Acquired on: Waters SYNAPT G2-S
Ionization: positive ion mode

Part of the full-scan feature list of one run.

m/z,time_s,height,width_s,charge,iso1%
424.364,1252,7.1e2,8,1,26
372.311,1253,1.1e3,7,-,-
429.319,1253,1.1e3,12,-,-
425.076,1253,1.2e3,38,-,-
434.237,1253,8.0e2,2,-,-
426.406,1256,1.6e3,174,-,-
371.102,1256,1.2e3,13,-,-
393.104,1257,2.9e3,237,-,-
451.321,1257,8.3e2,2,-,-
395.762,1258,8.1e2,6,-,-
346.311,1258,1.6e3,6,-,-
348.327,1260,7.5e2,2,-,-
354.286,1261,8.6e2,7,-,-
544.306,1261,7.1e2,2,-,-
468.390,1261,7.6e2,4,-,-
551.389,1262,8.2e2,1,-,-
395.763,1262,9.8e2,4,-,-
111.092,1263,7.2e2,9,-,-
434.240,1264,9.6e2,22,-,-
407.221,1267,7.7e2,8,-,-
549.332,1269,7.5e2,5,-,-
433.097,1269,8.0e2,13,-,-
466.316,1270,9.0e2,7,1,23
633.389,1270,8.0e2,9,-,-
283.264,1270,7.7e2,21,-,-
451.322,1272,8.4e2,4,-,-
478.266,1273,1.0e3,20,1,35
551.388,1273,9.1e2,1,-,-
507.323,1273,7.1e2,3,1,42
467.123,1274,8.3e2,9,-,-
452.422,1277,1.5e3,79,-,-
149.060,1277,9.6e2,5,-,-
348.327,1277,8.3e2,6,-,-
207.033,1277,7.8e2,9,-,-
337.105,1278,7.2e2,4,1,29
433.257,1282,8.1e2,9,-,-
300.290,1282,7.7e2,4,-,-
451.320,1283,7.2e2,4,-,-
335.343,1283,1.4e3,15,-,-
353.354,1285,7.2e2,18,-,-
507.321,1285,7.2e2,1,-,-
633.389,1285,7.4e2,1,-,-
372.757,1285,9.8e2,8,-,-
452.320,1286,9.1e2,4,-,-
352.058,1287,1.3e3,5,-,-
519.322,1289,7.5e2,6,-,-
346.311,1290,1.6e3,7,-,-
404.308,1290,7.6e2,2,-,-
353.058,1290,7.6e2,8,-,-
373.258,1291,7.2e2,13,-,-
621.295,1291,1.6e3,6,-,-
662.321,1291,1.0e3,8,1,39
620.292,1293,6.1e3,6,-,-
661.318,1293,3.0e3,7,-,-
625.247,1293,8.9e2,6,-,-
348.327,1296,5.2e3,7,-,-
394.105,1296,9.6e2,2,-,-
140.002,1296,8.8e2,11,-,-
335.343,1297,1.3e3,27,1,33
349.330,1298,1.5e3,7,-,-
346.311,1300,1.7e3,8,1,24
140.003,1300,9.9e2,13,-,-
559.384,1301,7.0e2,6,-,-
466.320,1302,7.5e2,2,-,-
454.437,1304,7.7e2,6,-,-
327.338,1304,7.2e2,4,-,-
353.354,1304,8.8e2,13,-,-
395.765,1305,7.7e2,2,-,-
452.422,1307,1.5e3,21,-,-
317.201,1307,8.2e2,1,-,-
371.102,1313,1.3e3,71,-,-
633.391,1313,7.8e2,9,-,-
463.247,1314,1.2e3,8,-,-
467.122,1314,8.5e2,5,-,-
309.327,1315,1.3e3,76,-,-
519.321,1315,7.1e2,21,-,-
346.311,1317,1.7e3,7,1,24
545.350,1317,7.8e2,12,1,27
452.319,1318,9.7e2,6,-,-
434.239,1320,1.1e3,5,-,-
394.104,1321,8.8e2,11,-,-
348.327,1321,1.2e4,9,1,24
317.198,1322,8.7e2,3,-,-
450.820,1325,1.3e3,16,-,-
372.756,1328,9.5e2,7,-,-
434.239,1330,1.1e3,1,-,-
395.763,1330,7.2e2,4,-,-
451.320,1331,7.5e2,18,-,-
373.258,1335,7.2e2,4,-,-
346.311,1339,1.5e3,9,1,28
490.411,1339,7.1e2,8,-,-
410.292,1339,1.1e3,5,-,-
466.317,1339,9.8e2,1,-,-
395.262,1340,1.2e3,10,1,27
474.324,1341,7.0e2,4,-,-
551.392,1342,7.7e2,2,-,-
374.257,1342,7.0e2,3,-,-
372.757,1342,8.8e2,10,-,-
140.003,1343,1.1e3,35,-,-
550.317,1344,8.1e2,2,-,-
